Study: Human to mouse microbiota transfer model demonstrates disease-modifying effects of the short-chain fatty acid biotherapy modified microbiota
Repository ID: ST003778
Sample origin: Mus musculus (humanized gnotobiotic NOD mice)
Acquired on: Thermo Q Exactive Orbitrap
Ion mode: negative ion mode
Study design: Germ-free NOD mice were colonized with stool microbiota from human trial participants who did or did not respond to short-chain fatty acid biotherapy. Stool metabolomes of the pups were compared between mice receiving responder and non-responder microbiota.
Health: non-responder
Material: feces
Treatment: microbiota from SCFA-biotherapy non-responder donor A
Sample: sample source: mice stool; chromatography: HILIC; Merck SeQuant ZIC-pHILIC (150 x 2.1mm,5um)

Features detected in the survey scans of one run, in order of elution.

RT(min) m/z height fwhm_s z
12.31 389.1662 3.5e5 22 -
12.31 284.1124 3.3e5 17 -
12.31 317.0680 3.3e5 11 -
12.31 431.0231 3.0e5 57 -
12.32 160.0613 2.5e6 29 -
12.32 122.0853 1.4e6 16 -
12.32 239.1146 9.7e5 16 -
12.32 397.1611 4.4e5 31 -
12.32 132.0664 4.2e5 19 -
12.32 216.0595 3.9e5 18 -
12.32 87.0085 3.2e5 28 -
12.32 316.1512 2.9e5 14 -
12.34 272.1247 1.5e6 14 -
12.34 409.0415 1.3e6 48 1
12.34 134.0471 3.6e5 31 -
12.34 383.0244 3.1e5 17 -
12.34 207.0872 3.0e5 43 -
12.34 431.1174 2.8e5 42 -
12.34 344.0973 2.7e5 7 -
12.34 234.0614 2.7e5 16 -
12.35 290.1150 5.9e5 27 -
12.35 304.0410 5.0e5 16 -
12.35 381.0275 4.4e5 27 -
12.35 276.0807 4.1e5 12 -
12.35 188.0926 3.9e5 27 -
12.35 582.1850 3.7e5 14 -
12.35 156.0664 3.2e5 71 -
12.35 228.9574 2.9e5 10 -
12.35 468.1711 2.8e5 15 -
12.37 290.1317 5.3e5 18 -
12.37 273.1453 3.7e5 16 -
12.37 341.0870 3.4e5 13 -
12.37 398.1310 3.1e5 20 -
12.37 344.1462 3.1e5 12 -
12.38 204.0512 7.7e5 27 -
12.38 387.2239 3.4e5 27 -
12.38 412.1468 2.9e5 21 -
12.38 428.1409 2.9e5 16 -
12.38 202.0815 2.9e5 33 -
12.40 294.0592 4.6e5 22 -
12.40 458.1525 4.4e5 17 -
12.41 216.0875 1.4e6 64 -
12.41 180.0593 8.4e5 22 -
12.41 205.0826 6.6e5 26 -
12.41 387.1395 6.5e5 35 -
12.41 507.1938 5.8e5 12 -
12.41 603.1641 5.3e5 15 -
12.41 152.9861 5.1e5 12 -
12.41 267.0900 4.7e5 16 -
12.41 408.1507 3.1e5 53 -
12.41 329.0853 2.7e5 13 -
12.43 216.0986 2.6e6 20 -
12.43 321.0821 5.8e5 33 -
12.43 614.1912 5.6e5 23 -
12.43 355.1627 5.2e5 5 -
12.43 220.0723 5.0e5 24 -
12.43 279.0913 3.8e5 24 -
12.43 414.1396 3.8e5 20 -
12.43 313.0910 3.3e5 19 -
12.44 187.1085 1.1e6 13 -
12.44 581.1823 1.0e6 16 -
12.44 150.0169 9.9e5 26 -
12.44 150.0419 7.7e5 17 -
12.44 495.1461 5.7e5 10 -
12.44 396.0516 5.4e5 27 -
12.44 173.0453 4.4e5 22 -
12.44 301.0354 3.2e5 17 -
12.44 330.0809 3.0e5 20 -
12.46 210.0771 8.9e5 26 -
12.46 290.0608 8.6e5 24 -
12.46 290.0348 6.6e5 14 -
12.46 309.0608 6.6e5 10 -
12.46 114.0195 4.0e5 24 -
12.46 338.1167 3.0e5 5 -
12.46 242.0526 2.9e5 26 -
12.47 173.0816 2.4e6 18 1
12.47 290.0539 9.2e5 29 -
12.47 583.1963 5.3e5 17 -
12.47 208.0612 4.8e5 17 -
12.47 155.0347 4.3e5 22 -
12.47 272.9214 3.7e5 68 -
12.47 340.1022 2.9e5 59 -
12.47 283.0670 2.7e5 12 -
12.47 256.1187 2.7e5 23 -
12.49 278.0878 1.9e6 29 -
12.49 320.0983 1.5e6 44 -
12.49 244.0200 1.0e6 25 -
12.49 185.0122 9.8e5 13 -
12.49 202.0354 9.3e5 15 -
12.49 137.0354 8.6e5 28 -
12.49 334.0516 8.3e5 27 1
12.49 259.1180 6.3e5 71 -
12.49 197.0559 3.7e5 18 -
12.49 368.0984 3.4e5 14 -
12.49 250.0817 2.9e5 21 -
12.49 215.0018 2.8e5 21 -
12.50 563.1391 1.8e6 25 -
12.50 361.1255 1.7e6 39 1
12.50 136.0878 1.3e6 21 -
12.50 282.0592 1.2e6 24 -
